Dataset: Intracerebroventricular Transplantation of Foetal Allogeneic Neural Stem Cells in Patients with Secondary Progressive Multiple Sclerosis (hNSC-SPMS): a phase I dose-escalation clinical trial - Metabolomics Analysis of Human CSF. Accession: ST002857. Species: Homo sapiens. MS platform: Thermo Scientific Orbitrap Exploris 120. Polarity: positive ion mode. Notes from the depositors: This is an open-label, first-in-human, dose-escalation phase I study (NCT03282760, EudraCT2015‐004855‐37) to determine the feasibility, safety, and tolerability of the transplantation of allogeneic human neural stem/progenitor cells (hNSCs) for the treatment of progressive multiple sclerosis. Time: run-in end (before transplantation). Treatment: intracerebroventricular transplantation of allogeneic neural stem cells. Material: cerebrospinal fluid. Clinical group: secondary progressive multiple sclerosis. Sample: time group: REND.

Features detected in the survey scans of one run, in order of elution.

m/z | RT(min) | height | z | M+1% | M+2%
259.0285 | 3.81 | 2.4e5 | - | - | -
522.1187 | 3.81 | 2.3e5 | - | - | -
312.9431 | 3.81 | 2.2e5 | - | - | -
113.5280 | 3.81 | 2.0e5 | - | - | -
114.5585 | 3.81 | 1.9e5 | - | - | -
326.9373 | 3.81 | 1.8e5 | - | - | -
405.8247 | 3.81 | 1.8e5 | - | - | -
127.9795 | 3.81 | 1.7e5 | - | - | -
409.8203 | 3.81 | 1.6e5 | - | - | -
669.1749 | 3.81 | 1.5e5 | - | - | -
407.3458 | 3.81 | 1.3e5 | - | - | -
133.0314 | 3.81 | 1.3e5 | - | - | -
595.1376 | 3.81 | 1.1e5 | - | - | -
813.6855 | 3.81 | 1.0e5 | - | - | -
234.1319 | 3.82 | 8.4e5 | 2 | 28 | -
137.9875 | 3.82 | 8.2e5 | - | - | -
97.9689 | 3.82 | 6.8e5 | - | - | -
188.0004 | 3.82 | 5.9e5 | - | - | -
200.9957 | 3.82 | 5.7e5 | - | - | -
271.9165 | 3.82 | 5.6e5 | - | - | -
149.9878 | 3.82 | 5.6e5 | - | - | -
139.0410 | 3.82 | 4.1e5 | - | - | -
157.9738 | 3.82 | 4.1e5 | - | - | -
421.7715 | 3.82 | 3.6e5 | - | - | -
246.8624 | 3.82 | 3.1e5 | - | - | -
115.5162 | 3.82 | 2.8e5 | - | - | -
130.9583 | 3.82 | 2.5e5 | - | - | -
261.4654 | 3.82 | 2.5e5 | - | - | -
174.9990 | 3.82 | 2.5e5 | - | - | -
100.9320 | 3.82 | 2.5e5 | - | - | -
304.9166 | 3.82 | 2.5e5 | - | - | -
143.9968 | 3.82 | 2.3e5 | - | - | -
117.0265 | 3.82 | 2.3e5 | - | - | -
108.5178 | 3.82 | 2.3e5 | - | - | -
82.0223 | 3.82 | 1.9e5 | - | - | -
227.9436 | 3.82 | 1.9e5 | - | - | -
303.9041 | 3.82 | 1.9e5 | - | - | -
72.9372 | 3.82 | 1.9e5 | - | - | -
147.9705 | 3.82 | 1.8e5 | - | - | -
591.0693 | 3.82 | 1.7e5 | - | - | -
760.5855 | 3.82 | 1.7e5 | - | - | -
290.9129 | 3.82 | 1.5e5 | - | - | -
249.9573 | 3.82 | 1.4e5 | - | - | -
399.7639 | 3.82 | 1.3e5 | - | - | -
271.8945 | 3.82 | 1.3e5 | - | - | -
338.3420 | 3.82 | 1.2e5 | - | - | -
173.9817 | 3.82 | 7.8e5 | - | - | -
131.0351 | 3.82 | 7.0e5 | - | - | -
95.5019 | 3.82 | 5.6e5 | - | - | -
336.9097 | 3.82 | 4.9e5 | - | - | -
169.9773 | 3.82 | 4.8e5 | - | - | -
295.8830 | 3.82 | 4.2e5 | - | - | -
153.9485 | 3.82 | 3.4e5 | - | - | -
201.9909 | 3.82 | 3.4e5 | - | - | -
119.5159 | 3.82 | 2.9e5 | - | - | -
96.9608 | 3.82 | 2.9e5 | - | - | -
107.5176 | 3.82 | 2.8e5 | - | - | -
296.5381 | 3.82 | 2.7e5 | - | - | -
313.9289 | 3.82 | 2.7e5 | - | - | -
222.0324 | 3.82 | 1.9e5 | - | - | -
340.9053 | 3.82 | 1.8e5 | - | - | -
206.0142 | 3.82 | 1.8e5 | - | - | -
187.9812 | 3.82 | 1.7e5 | - | - | -
299.8789 | 3.82 | 1.5e5 | - | - | -
70.0126 | 3.82 | 1.4e5 | - | - | -
168.9759 | 3.82 | 1.3e5 | - | - | -
119.0295 | 3.83 | 6.2e5 | - | - | -
104.5072 | 3.83 | 6.0e5 | - | - | -
105.5201 | 3.83 | 5.9e5 | - | - | -
175.4918 | 3.83 | 5.9e5 | - | - | -
114.9643 | 3.83 | 5.8e5 | - | - | -
203.0217 | 3.83 | 5.4e5 | - | - | -
175.9805 | 3.83 | 4.4e5 | - | - | -
129.5357 | 3.83 | 4.4e5 | - | - | -
151.9497 | 3.83 | 4.3e5 | - | - | -
172.9774 | 3.83 | 4.3e5 | - | - | -
407.8196 | 3.83 | 3.9e5 | - | - | -
248.1477 | 3.83 | 3.7e5 | - | - | -
161.4944 | 3.83 | 3.3e5 | - | - | -
630.1925 | 3.83 | 2.9e5 | - | - | -
92.5035 | 3.83 | 2.9e5 | - | - | -
196.9936 | 3.83 | 2.6e5 | - | - | -
398.3407 | 3.83 | 2.4e5 | - | - | -
169.0059 | 3.83 | 2.3e5 | - | - | -
234.4595 | 3.83 | 2.3e5 | - | - | -
338.9066 | 3.83 | 2.2e5 | - | - | -
522.1363 | 3.83 | 2.1e5 | - | - | -
101.0102 | 3.83 | 2.1e5 | - | - | -
300.9207 | 3.83 | 1.9e5 | - | - | -
131.0319 | 3.83 | 1.9e5 | - | - | -
213.0112 | 3.83 | 1.9e5 | - | - | -
554.1762 | 3.83 | 6.5e5 | - | - | -
172.0055 | 3.83 | 5.6e5 | - | - | -
125.5296 | 3.83 | 5.5e5 | - | - | -
117.5301 | 3.83 | 5.2e5 | - | - | -
107.0200 | 3.83 | 5.2e5 | - | - | -
213.9462 | 3.83 | 4.8e5 | - | - | -
122.9640 | 3.83 | 4.0e5 | - | - | -
161.9952 | 3.83 | 3.0e5 | - | - | -
300.0552 | 3.83 | 2.8e5 | - | - | -
297.8800 | 3.83 | 2.6e5 | - | - | -
155.9746 | 3.83 | 2.3e5 | - | - | -
140.9811 | 3.83 | 2.3e5 | - | - | -
595.1558 | 3.83 | 2.1e5 | - | - | -
456.1682 | 3.83 | 1.9e5 | - | - | -
261.8897 | 3.83 | 1.8e5 | - | - | -
813.1257 | 3.83 | 1.6e5 | - | - | -
202.5092 | 3.83 | 1.5e5 | - | - | -
115.5271 | 3.83 | 1.4e5 | - | - | -
433.8193 | 3.83 | 1.3e5 | - | - | -
178.9907 | 3.83 | 7.5e5 | - | - | -
119.5230 | 3.83 | 4.2e5 | - | - | -
288.8927 | 3.83 | 4.0e5 | - | - | -
168.9987 | 3.83 | 3.6e5 | - | - | -
165.9829 | 3.83 | 3.0e5 | - | - | -
91.0087 | 3.83 | 2.9e5 | - | - | -
150.9958 | 3.83 | 2.9e5 | - | - | -
249.9390 | 3.83 | 2.6e5 | - | - | -
254.6452 | 3.83 | 2.4e5 | - | - | -
96.9610 | 3.83 | 2.3e5 | - | - | -
129.5245 | 3.83 | 2.2e5 | - | - | -
69.9936 | 3.83 | 2.0e5 | - | - | -
128.9509 | 3.83 | 1.9e5 | - | - | -
433.2978 | 3.83 | 1.9e5 | - | - | -
252.4599 | 3.83 | 1.8e5 | - | - | -
238.4625 | 3.83 | 1.7e5 | - | - | -
115.5174 | 3.83 | 1.6e5 | - | - | -
182.4959 | 3.83 | 1.5e5 | - | - | -
788.6177 | 3.83 | 1.5e5 | - | - | -
279.9001 | 3.83 | 1.3e5 | - | - | -
400.2658 | 3.83 | 1.2e5 | - | - | -
105.0164 | 3.84 | 4.4e5 | - | - | -
137.0375 | 3.84 | 4.4e5 | - | - | -
96.5149 | 3.84 | 3.2e5 | - | - | -
247.4679 | 3.84 | 2.9e5 | - | - | -
96.0110 | 3.84 | 2.5e5 | - | - | -
67.9958 | 3.84 | 2.5e5 | - | - | -
249.5929 | 3.84 | 2.2e5 | - | - | -
272.9140 | 3.84 | 2.1e5 | - | - | -
166.0040 | 3.84 | 1.2e5 | - | - | -
108.0231 | 3.84 | 5.7e5 | - | - | -
131.0234 | 3.84 | 3.4e5 | - | - | -
125.5356 | 3.84 | 3.0e5 | - | - | -
150.9881 | 3.84 | 1.5e5 | - | - | -
611.1688 | 3.84 | 1.4e5 | - | - | -
199.9488 | 3.84 | 1.2e5 | - | - | -
69.4947 | 3.84 | 1.1e5 | - | - | -
138.4800 | 3.85 | 2.9e5 | - | - | -
98.0162 | 3.85 | 2.9e5 | - | - | -
140.9513 | 3.85 | 2.8e5 | - | - | -
129.9791 | 3.85 | 2.7e5 | - | - | -
193.5040 | 3.85 | 2.5e5 | - | - | -
556.1728 | 3.85 | 2.0e5 | - | - | -
153.9983 | 3.85 | 1.5e5 | - | - | -
252.4007 | 3.85 | 1.3e5 | - | - | -
138.9802 | 3.85 | 1.3e5 | - | - | -
137.9642 | 3.85 | 1.2e5 | - | - | -
121.9580 | 3.85 | 1.2e5 | - | - | -
114.9608 | 3.85 | 1.0e5 | - | - | -
127.9722 | 3.85 | 2.9e5 | - | - | -
251.9346 | 3.85 | 2.4e5 | - | - | -
98.0146 | 3.85 | 2.2e5 | - | - | -
77.0011 | 3.85 | 1.8e5 | - | - | -
329.9190 | 3.85 | 1.4e5 | - | - | -
160.9644 | 3.85 | 1.3e5 | - | - | -
279.2319 | 3.85 | 7.3e4 | - | - | -
147.0309 | 3.86 | 8.1e5 | - | - | -
296.0380 | 3.86 | 4.5e5 | - | - | -
125.9643 | 3.86 | 3.1e5 | - | - | -
108.0151 | 3.86 | 3.0e5 | - | - | -
143.9590 | 3.86 | 2.8e5 | - | - | -
224.9885 | 3.86 | 2.6e5 | - | - | -
562.1295 | 3.86 | 2.0e5 | - | - | -
91.0277 | 3.86 | 1.7e5 | - | - | -
117.0260 | 3.86 | 1.4e5 | - | - | -
224.4651 | 3.86 | 1.4e5 | - | - | -
503.1075 | 3.86 | 1.2e5 | - | - | -
147.9837 | 3.86 | 1.2e5 | - | - | -
121.0233 | 3.86 | 9.7e4 | - | - | -
521.1357 | 3.86 | 3.7e5 | - | - | -
119.5138 | 3.86 | 3.2e5 | - | - | -
166.9907 | 3.86 | 2.7e5 | - | - | -
117.0243 | 3.86 | 2.7e5 | - | - | -
668.1774 | 3.86 | 1.6e5 | - | - | -
158.9932 | 3.86 | 1.1e5 | - | - | -
295.2268 | 3.86 | 9.1e4 | - | - | -
298.0820 | 3.86 | 8.1e4 | - | - | -
173.0301 | 3.87 | 4.4e5 | - | - | -
150.0142 | 3.87 | 2.9e5 | - | - | -
130.1591 | 3.87 | 1.4e5 | - | - | -
175.4801 | 3.87 | 1.4e5 | - | - | -
132.0037 | 3.87 | 2.2e5 | - | - | -
224.9918 | 3.87 | 1.6e5 | - | - | -
575.1058 | 3.87 | 1.3e5 | - | - | -
221.9940 | 3.87 | 1.2e5 | - | - | -
649.1248 | 3.87 | 8.1e4 | - | - | -
193.9891 | 3.88 | 2.6e5 | - | - | -
115.5221 | 3.88 | 1.7e5 | - | - | -
113.5185 | 3.88 | 1.6e5 | - | - | -
448.1170 | 3.88 | 1.2e5 | - | - | -
